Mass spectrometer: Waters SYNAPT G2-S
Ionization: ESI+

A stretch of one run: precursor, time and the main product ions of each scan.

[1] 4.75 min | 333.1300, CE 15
tall [33-100%] | 133.1009, 135.0038, 153.0454, 163.1101, 172.0748, 173.9859, 214.0977, 223.0897, 249.0813, 257.0847

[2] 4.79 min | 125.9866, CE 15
tall [33-100%] | 100.0453, 106.0088, 112.9957, 117.0518, 121.8564

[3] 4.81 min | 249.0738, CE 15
tall [33-100%] | 105.0712, 111.0427, 115.0541, 128.0614, 161.0573, 169.9085, 173.0931, 198.0135, 201.0446, 204.1109

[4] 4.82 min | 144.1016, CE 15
tall [33-100%] | 105.9518, 144.0988, 144.1044

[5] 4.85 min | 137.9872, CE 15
tall [33-100%] | 103.1244, 111.9008, 121.0367

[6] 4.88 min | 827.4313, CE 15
tall [33-100%] | 141.1006, 201.1229, 528.2432, 530.2387, 641.3382, 642.3279, 827.4284
medium [8-33%] | 317.1615, 397.2000, 599.3184

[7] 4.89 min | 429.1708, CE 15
tall [33-100%] | 191.1052, 209.0833, 211.0606, 221.0840, 237.0817, 239.2006, 286.7888, 304.0777, 320.1188, 334.3544

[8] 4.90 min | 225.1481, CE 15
tall [33-100%] | 121.0626, 225.1515
medium [8-33%] | 109.0625, 140.9256, 177.0911, 195.1070

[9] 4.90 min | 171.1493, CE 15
tall [33-100%] | 103.0310, 117.0706

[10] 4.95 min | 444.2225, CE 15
tall [33-100%] | 151.0758
medium [8-33%] | 247.1311
short [0-8%] | 123.0806, 151.0244, 152.0767, 152.0808, 229.1250, 256.9826, 276.9627, 437.1655

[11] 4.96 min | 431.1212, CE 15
tall [33-100%] | 201.9875, 221.0898, 224.8327, 277.7304, 281.1044, 297.0986, 300.8588, 314.7378, 368.1332
medium [8-33%] | 121.0157

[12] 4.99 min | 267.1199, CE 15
tall [33-100%] | 104.0329, 139.8858, 149.0593, 179.0825, 189.0864, 233.8096, 237.0170, 245.8733, 259.1913, 261.1159

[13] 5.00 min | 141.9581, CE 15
tall [33-100%] | 117.9190, 127.0542
medium [8-33%] | 111.5566

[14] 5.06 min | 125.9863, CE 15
tall [33-100%] | 104.9892, 105.1161, 105.9007, 108.0083, 111.0869, 115.0567, 119.8967, 120.0589

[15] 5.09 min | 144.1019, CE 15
tall [33-100%] | 144.1020
medium [8-33%] | 102.0466

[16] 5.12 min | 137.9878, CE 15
tall [33-100%] | 126.8921

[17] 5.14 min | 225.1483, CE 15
tall [33-100%] | 154.9410, 177.0919, 195.1055, 210.8544, 225.1460
medium [8-33%] | 109.1019, 110.9743, 156.0419, 168.0939, 203.0835

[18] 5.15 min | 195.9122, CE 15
tall [33-100%] | 116.0510, 116.9776, 123.0728, 128.0628, 133.9747, 135.0803

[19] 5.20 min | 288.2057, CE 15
tall [33-100%] | 130.0822, 140.0239, 145.1080, 149.9744, 156.0172, 158.0721, 178.9909, 204.8174, 228.1285, 228.1343

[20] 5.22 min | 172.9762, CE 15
tall [33-100%] | 120.2945, 121.5331, 140.0136

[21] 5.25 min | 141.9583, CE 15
tall [33-100%] | 114.9546, 114.9803, 118.9849, 119.0976, 124.9524, 129.0131, 132.9952, 134.1380, 135.8682

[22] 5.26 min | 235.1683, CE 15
tall [33-100%] | 102.9934, 115.0936, 133.1030, 134.8917, 135.8494, 152.9819, 165.0895, 219.1510, 224.0826, 235.1668

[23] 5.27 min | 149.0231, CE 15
tall [33-100%] | 118.9188, 127.8508, 128.0159

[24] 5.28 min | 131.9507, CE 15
tall [33-100%] | 124.9645, 130.2881
medium [8-33%] | 119.9791

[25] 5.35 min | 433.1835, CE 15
tall [33-100%] | 119.0874, 133.1009, 139.9514, 180.1018, 231.9684, 254.8604, 262.9988, 304.8058, 317.1678, 385.1349

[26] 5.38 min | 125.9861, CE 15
tall [33-100%] | 121.8240, 123.7745

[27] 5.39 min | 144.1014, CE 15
tall [33-100%] | 104.0478, 144.0983, 144.1034
medium [8-33%] | 116.0332

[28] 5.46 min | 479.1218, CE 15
tall [33-100%] | 140.9530, 153.0202, 218.9813, 255.7217, 303.0874, 376.7230, 383.0822, 434.1118, 435.0056, 445.3504

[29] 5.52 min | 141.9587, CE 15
tall [33-100%] | 115.0535

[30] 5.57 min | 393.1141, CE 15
tall [33-100%] | 134.9352, 195.0287, 195.1130, 217.0834, 251.1330, 270.9146, 278.9118, 360.0879, 374.7577, 378.1924
